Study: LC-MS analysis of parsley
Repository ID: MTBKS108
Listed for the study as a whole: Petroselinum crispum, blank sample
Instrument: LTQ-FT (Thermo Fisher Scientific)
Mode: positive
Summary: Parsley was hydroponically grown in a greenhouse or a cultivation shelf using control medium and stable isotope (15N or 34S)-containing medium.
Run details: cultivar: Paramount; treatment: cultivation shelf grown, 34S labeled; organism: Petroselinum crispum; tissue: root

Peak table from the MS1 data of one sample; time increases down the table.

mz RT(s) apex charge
502.644 6053 3.8e4 -
1382.192 6053 3.3e4 -
591.387 6054 4.8e4 1
614.327 6056 6.7e4 -
552.897 6056 5.8e4 -
691.112 6056 5.6e4 -
502.635 6056 3.5e4 -
391.249 6056 2.7e4 -
461.316 6058 9.0e4 1
464.352 6058 6.4e4 1
492.348 6058 6.1e4 1
475.332 6058 6.1e4 -
363.232 6058 5.9e4 -
327.271 6058 3.1e4 1
502.626 6058 2.9e4 -
605.432 6059 9.7e4 1
491.327 6059 4.4e4 1
526.432 6061 5.3e4 1
614.345 6062 6.2e4 -
552.912 6062 5.2e4 -
502.650 6062 3.3e4 -
691.138 6065 5.3e4 -
789.868 6065 3.8e4 -
1382.227 6065 3.3e4 -
502.658 6065 3.0e4 -
447.230 6067 6.4e4 -
552.922 6067 5.2e4 -
440.316 6067 4.7e4 1
431.256 6067 3.6e4 -
554.463 6067 2.7e4 -
454.332 6068 9.0e4 -
789.850 6068 3.9e4 -
280.263 6068 3.1e4 -
614.335 6070 7.2e4 -
592.549 6070 7.1e4 1
485.342 6070 4.5e4 1
503.352 6072 9.4e4 1
614.323 6072 6.2e4 -
691.109 6072 5.3e4 -
502.632 6072 3.6e4 -
789.834 6072 3.4e4 -
1059.750 6072 2.9e4 1
614.364 6075 2.9e4 -
623.251 6077 1.1e5 1
635.442 6079 4.3e4 1
552.902 6083 6.5e4 -
691.125 6083 5.9e4 -
999.783 6083 5.7e4 1
409.274 6083 4.1e4 -
502.638 6083 4.1e4 -
789.862 6083 3.7e4 -
394.933 6083 3.6e4 -
1016.811 6085 5.9e4 -
761.439 6085 3.7e4 1
447.253 6085 3.1e4 1
1286.172 6087 4.9e4 -
614.315 6087 4.8e4 -
691.103 6087 4.4e4 -
552.887 6087 4.2e4 -
667.608 6087 4.0e4 -
640.570 6087 3.5e4 1
1288.177 6087 3.1e4 1
614.325 6089 5.1e4 -
951.844 6089 2.9e4 1
1312.071 6089 2.8e4 1
580.400 6089 2.7e4 -
535.343 6093 5.5e4 1
336.326 6095 5.2e4 1
526.432 6097 4.9e4 -
547.361 6099 5.2e4 -
1382.212 6099 3.2e4 -
389.248 6105 3.8e4 -
482.406 6107 4.5e4 1
487.361 6107 3.4e4 1
552.919 6107 3.4e4 -
595.256 6107 3.1e4 -
503.335 6109 4.2e4 -
510.437 6109 3.5e4 1
762.350 6109 3.0e4 -
691.155 6111 3.5e4 -
552.931 6111 3.4e4 -
552.925 6113 3.3e4 -
614.362 6114 4.0e4 -
503.352 6114 3.3e4 -
552.899 6120 5.9e4 -
407.258 6120 5.9e4 -
643.588 6121 5.1e4 1
552.888 6121 2.7e4 -
1287.175 6123 5.2e4 -
761.439 6123 3.9e4 1
746.543 6127 2.9e4 -
764.411 6132 5.2e4 1
1017.813 6132 3.6e4 -
502.647 6136 3.3e4 -
691.136 6139 4.7e4 -
502.653 6142 2.9e4 -
789.873 6142 2.7e4 -
614.334 6146 6.5e4 -
691.123 6146 5.5e4 -
552.904 6146 5.4e4 -
502.639 6146 3.5e4 -
552.895 6150 4.3e4 -
1382.204 6151 2.8e4 -
409.274 6156 3.3e4 -
614.353 6156 3.0e4 -
538.390 6158 4.8e4 1
352.321 6158 3.5e4 1
502.632 6160 2.8e4 -
484.343 6162 6.1e4 1
789.858 6162 3.5e4 -
491.316 6164 7.3e4 1
614.315 6164 6.0e4 -
552.885 6164 5.3e4 -
513.298 6164 4.8e4 1
473.305 6164 3.4e4 1
502.624 6164 3.3e4 -
470.327 6164 3.3e4 1
407.258 6166 4.0e4 -
496.343 6168 3.1e4 -
552.908 6170 5.1e4 -
691.130 6172 4.7e4 -
869.561 6172 2.9e4 1
705.527 6178 3.1e4 -
614.314 6180 5.5e4 -
552.884 6180 4.8e4 -
643.375 6180 4.1e4 1
661.386 6180 3.9e4 1
614.348 6182 6.3e4 -
666.605 6186 1.1e5 1
691.113 6186 5.0e4 -
559.319 6186 3.8e4 -
1382.168 6186 3.0e4 -
789.834 6186 2.9e4 -
691.094 6188 3.0e4 -
454.332 6190 1.1e5 1
461.246 6190 5.8e4 1
391.263 6190 4.4e4 1
705.527 6190 4.3e4 -
585.406 6190 3.4e4 1
493.343 6190 3.2e4 -
496.379 6190 3.1e4 1
425.269 6191 1.2e5 1
679.433 6191 1.0e5 1
445.272 6191 6.4e4 1
440.316 6191 4.3e4 1
789.879 6193 2.9e4 -
614.347 6195 5.3e4 -
362.248 6195 3.3e4 -
1382.238 6195 3.0e4 -
614.335 6196 6.5e4 -
407.258 6196 6.4e4 1
438.301 6196 4.3e4 -
789.853 6196 3.3e4 -
394.936 6196 2.8e4 -
691.125 6198 5.5e4 -
452.316 6198 4.8e4 -
486.322 6198 4.3e4 1
517.350 6198 3.1e4 -
501.377 6198 2.9e4 -
500.338 6200 8.5e4 1
614.355 6200 5.9e4 -
552.922 6200 4.7e4 -
493.236 6200 3.9e4 1
477.262 6200 3.8e4 -
577.411 6200 3.4e4 1
502.653 6200 2.9e4 -
580.400 6202 1.0e5 1
520.364 6202 6.1e4 1
601.330 6202 3.3e4 -
625.266 6206 1.0e5 1
789.834 6206 3.6e4 -
594.416 6206 3.5e4 -
421.274 6210 5.6e4 1
498.358 6210 5.0e4 -
484.343 6212 3.2e4 -
614.292 6213 3.4e4 -
617.421 6213 2.7e4 -
691.109 6215 5.9e4 -
205.195 6215 2.9e4 -
457.350 6217 5.0e4 -
455.280 6220 9.1e4 1
477.262 6220 5.1e4 1
691.083 6222 3.9e4 -
493.236 6222 3.0e4 -
502.609 6222 2.7e4 -
552.874 6224 5.6e4 -
502.617 6224 4.0e4 -
394.917 6224 3.0e4 -
520.339 6224 2.7e4 -
552.890 6228 6.1e4 -
607.256 6228 3.9e4 1
647.406 6228 3.5e4 1
394.924 6228 3.3e4 -
1382.170 6231 3.2e4 -
619.448 6233 4.1e4 1
614.332 6235 6.2e4 -
614.311 6236 7.3e4 -
552.884 6236 6.5e4 -
691.096 6236 6.4e4 -
459.326 6236 4.5e4 1
